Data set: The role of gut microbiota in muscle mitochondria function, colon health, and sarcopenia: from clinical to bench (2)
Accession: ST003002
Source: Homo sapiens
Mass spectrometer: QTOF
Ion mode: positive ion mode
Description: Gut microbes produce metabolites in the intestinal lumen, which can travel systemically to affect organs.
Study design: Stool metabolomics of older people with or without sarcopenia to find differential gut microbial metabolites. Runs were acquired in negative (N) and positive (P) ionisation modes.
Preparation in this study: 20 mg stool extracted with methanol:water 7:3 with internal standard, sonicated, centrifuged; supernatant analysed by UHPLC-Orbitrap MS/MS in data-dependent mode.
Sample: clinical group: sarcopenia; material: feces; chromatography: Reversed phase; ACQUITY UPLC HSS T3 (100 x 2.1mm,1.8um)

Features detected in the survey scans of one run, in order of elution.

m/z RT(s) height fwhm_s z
107.967 17 3.2e2 4 -
925.013 27 3.0e2 21 -
158.964 33 3.1e2 8 -
262.978 41 1.1e3 2 -
175.119 41 7.4e2 2 -
455.999 41 1.4e3 2 -
285.893 41 1.3e3 2 -
436.940 41 1.2e3 2 -
507.047 41 9.0e2 1 -
267.059 41 7.2e2 2 -
369.915 41 7.0e2 2 -
139.915 42 9.7e2 2 -
605.023 42 9.1e2 2 -
365.036 42 1.4e3 3 1
534.916 42 1.2e3 2 -
702.999 42 1.2e3 2 -
632.893 42 1.1e3 2 -
458.930 42 9.8e2 2 -
620.914 42 9.7e2 2 -
705.000 42 7.6e2 2 -
634.892 42 6.5e2 2 -
536.916 42 4.6e2 2 -
282.949 42 4.1e2 2 -
138.939 43 1.5e3 3 -
574.880 43 1.2e3 2 -
380.925 43 1.1e3 3 -
556.907 43 8.3e2 2 -
316.921 43 8.2e2 2 -
490.881 43 8.1e2 2 -
478.989 43 7.0e2 2 -
236.915 43 6.6e2 2 -
800.976 43 4.0e2 2 -
549.097 43 4.0e2 2 -
227.116 43 3.3e2 2 -
560.988 43 1.0e3 2 -
334.892 43 8.4e2 2 -
562.987 43 5.3e2 2 -
146.165 44 1.2e3 3 -
212.842 44 3.6e2 3 -
203.931 44 7.6e2 4 -
